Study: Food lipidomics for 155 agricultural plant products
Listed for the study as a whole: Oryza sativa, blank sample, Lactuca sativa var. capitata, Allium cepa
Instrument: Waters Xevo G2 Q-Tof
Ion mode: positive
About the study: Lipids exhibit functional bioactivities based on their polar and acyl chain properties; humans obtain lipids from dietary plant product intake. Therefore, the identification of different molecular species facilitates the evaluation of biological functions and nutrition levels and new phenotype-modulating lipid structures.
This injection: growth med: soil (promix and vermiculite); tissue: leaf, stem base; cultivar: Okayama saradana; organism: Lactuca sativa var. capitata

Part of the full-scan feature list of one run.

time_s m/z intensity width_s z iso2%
532 1020.8861 2.9e2 2 - -
532 918.8407 3.1e2 2 - -
533 690.5118 1.3e3 4 - -
533 792.7488 1.2e3 5 - -
533 661.6699 1.2e3 5 - -
533 691.6321 8.5e2 1 - -
533 854.8023 6.1e2 3 - -
533 995.8639 5.4e2 2 - -
533 894.8181 4.6e2 2 - -
533 819.7715 3.3e2 3 - -
533 832.7840 8.6e2 3 - -
533 878.8178 6.4e2 2 - -
533 1064.9382 5.2e2 4 - -
533 704.6563 5.0e2 2 - -
533 804.7773 4.1e2 1 - -
533 795.6943 3.3e2 2 - -
533 831.7660 8.6e2 3 - -
533 1004.8609 5.6e2 3 - -
533 704.6365 5.3e2 7 1 -
533 795.7075 3.9e2 3 - -
533 1006.8554 3.5e2 1 - -
533 691.6231 7.4e2 4 - -
533 1064.9136 6.1e2 2 - -
533 715.5175 5.7e2 2 - -
533 879.6243 5.2e2 5 - -
533 688.4911 4.5e2 6 - -
534 395.3684 7.3e2 5 - -
534 712.4975 7.0e2 4 - -
534 796.7067 4.7e2 1 - -
534 661.6460 6.5e2 1 - -
534 793.7548 3.6e2 2 - -
534 114.0911 3.5e2 5 - -
534 782.5783 7.6e2 3 - -
534 892.5303 4.5e2 2 - -
534 999.9390 2.9e2 3 - -
535 695.4591 5.6e2 3 - -
535 155.1155 5.2e2 2 - -
535 918.8229 4.2e2 2 - -
535 882.6299 3.1e2 3 - -
535 706.6672 3.1e2 2 - -
535 893.5357 5.6e2 2 1 -
535 784.5762 4.0e2 1 - -
535 838.7808 4.0e2 4 - -
535 814.7448 6.0e2 1 - -
535 758.5790 5.7e2 1 - -
535 903.8456 5.2e2 2 - -
535 691.5195 4.7e2 4 - -
535 241.1991 4.7e2 4 - -
535 889.5658 4.2e2 2 - -
535 392.2921 3.7e2 2 - -
535 129.0972 3.5e2 2 - -
535 780.5727 3.0e2 3 - -
535 660.6775 1.1e3 3 - -
535 170.1282 9.8e2 13 - -
535 782.5561 5.1e2 2 - -
535 139.1220 4.8e2 4 - -
535 691.6438 3.7e2 3 - -
535 575.4985 3.3e2 2 - -
536 881.6208 7.2e2 6 - -
536 617.6161 7.1e2 4 - -
536 190.9543 5.1e2 2 - -
536 562.5380 5.0e2 3 - -
536 1063.9101 3.3e2 2 - -
536 907.5163 3.0e2 4 - -
536 425.8021 4.6e2 3 - -
536 697.4861 3.9e2 2 - -
536 839.7900 4.3e2 3 - -
536 833.7716 4.3e2 2 - -
537 128.1088 4.3e2 3 - -
537 111.0900 4.2e2 4 - -
537 918.8398 4.2e2 3 - -
537 690.5085 1.1e3 7 - -
537 675.6082 4.6e2 5 - -
537 130.0512 3.0e2 2 - -
538 891.0516 5.0e2 6 - -
538 873.5873 7.0e2 9 - -
538 891.0367 6.7e2 2 2 -
538 894.5406 6.2e2 1 - -
538 149.0266 4.7e2 2 - -
538 617.6284 4.6e2 2 - -
538 392.2867 4.1e2 4 - -
538 917.8322 4.1e2 4 - -
538 716.5135 3.9e2 3 - -
538 944.8536 3.6e2 5 - -
538 878.8073 8.5e2 3 1 -
538 782.5694 4.9e2 4 - -
538 784.5605 3.9e2 5 - -
538 690.6194 3.6e2 1 - -
538 890.0521 1.1e3 4 2 -
538 169.1361 5.1e2 5 - -
538 690.4802 3.1e2 3 - -
539 795.6848 4.4e2 2 - -
539 758.5929 3.1e2 3 - -
539 978.8536 1.4e3 5 1 -
539 878.7904 6.7e2 4 - -
539 575.4998 4.7e2 2 - -
539 838.8107 3.1e2 2 - -
539 426.3006 3.0e2 3 - -
539 562.5278 6.4e2 2 - -
539 818.7897 3.9e2 1 - -
539 784.5348 3.3e2 5 - -
539 190.9577 6.7e2 3 - -
539 904.7917 5.3e2 2 - -
539 635.6424 5.1e2 1 - -
539 129.1021 4.4e2 2 - -
539 673.4809 3.7e2 2 - -
539 688.5000 3.5e2 1 - -
539 111.0910 3.0e2 1 - -
540 398.3838 1.1e3 2 - -
540 733.6491 9.3e2 2 - -
540 889.5390 7.0e2 1 - -
540 952.8322 6.6e2 3 1 42
540 758.5744 5.6e2 2 - -
540 860.7918 3.5e2 5 - -
540 994.8619 4.0e2 2 - -
540 780.5466 3.5e2 4 - -
540 881.6006 1.4e3 3 - -
540 170.1297 1.2e3 6 - -
540 149.0234 7.9e2 9 - -
540 327.3087 5.6e2 4 - -
540 804.7704 4.2e2 4 - -
540 271.2408 3.7e2 1 - -
540 392.2935 3.0e2 3 - -
540 781.5049 3.0e2 6 - -
540 879.6056 1.3e3 4 - -
540 876.7909 8.8e2 2 - -
540 734.6745 7.6e2 4 - -
540 808.5484 4.0e2 4 - -
540 756.5478 3.0e2 1 - -
541 881.6164 1.4e3 4 1 -
541 395.3710 1.1e3 4 - -
541 147.9320 8.3e2 6 - -
541 894.5446 5.4e2 4 - -
541 536.4114 4.9e2 2 - -
541 735.6655 3.8e2 3 - -
541 819.7774 3.1e2 6 - -
541 706.6515 6.7e2 3 1 -
541 733.6701 5.5e2 3 - -
541 675.5961 4.4e2 2 - -
542 398.3859 1.3e3 2 - -
542 562.5414 1.0e3 3 - -
542 880.6104 7.6e2 3 - -
542 171.1492 5.6e2 4 - -
542 207.1591 3.9e2 3 - -
542 547.5087 1.3e3 2 - -
542 694.6293 8.4e2 4 - -
542 907.5168 6.3e2 3 - -
542 893.5078 5.4e2 1 - -
542 782.5544 5.1e2 4 - -
542 833.7547 4.8e2 4 - -
542 796.6913 3.3e2 3 - -
542 207.1622 3.0e2 5 - -
543 818.7742 4.2e2 4 - -
543 697.4754 3.8e2 4 - -
543 833.7799 9.4e2 5 - -
543 882.6046 6.0e2 1 - -
543 713.5599 3.3e2 2 - -
543 928.8653 4.5e2 3 - -
543 698.4782 3.3e2 3 - -
543 111.0930 3.0e2 4 - -
543 966.8456 6.7e2 3 - -
543 128.1076 5.2e2 2 - -
543 149.0276 3.7e2 4 - -
543 425.7904 3.3e2 3 - -
543 994.8860 2.9e2 3 - -
544 1022.8888 1.1e3 3 1 20
544 780.7815 7.5e2 3 - -
544 756.5470 4.2e2 3 - -
544 928.8065 7.0e2 2 - -
544 760.5861 3.5e2 5 - -
544 694.6128 3.5e2 3 - -
544 688.4796 3.4e2 2 - -
544 188.9583 9.6e2 12 - -
544 715.5051 4.7e2 4 - -
544 880.6222 4.5e2 2 - -
544 795.6902 4.4e2 1 - -
545 147.9296 1.2e3 2 - -
545 864.8128 4.3e2 2 1 -
545 791.7752 3.7e2 2 - -
545 792.7488 6.5e2 2 - -
545 392.2919 3.3e2 2 - -
545 970.8904 3.3e2 2 - -
545 832.7970 3.2e2 2 - -
545 903.8241 3.0e2 2 - -
545 805.7636 3.0e2 5 - -
545 410.3826 8.7e2 4 - -
545 395.3668 6.7e2 2 - -
545 893.5631 3.6e2 2 - -
545 717.4415 3.4e2 4 - -
545 188.9526 6.7e2 2 - -
545 1024.9022 3.9e2 1 - -
545 643.6264 3.4e2 2 - -
546 398.3870 7.1e2 2 - -
546 954.8353 6.9e2 1 - -
546 128.1068 3.2e2 2 - -
546 719.4468 3.1e2 3 - -
546 690.5113 9.4e2 7 - -
546 537.4424 7.5e2 6 - -
546 695.4789 4.8e2 3 - -
546 1209.8910 3.0e2 2 - -
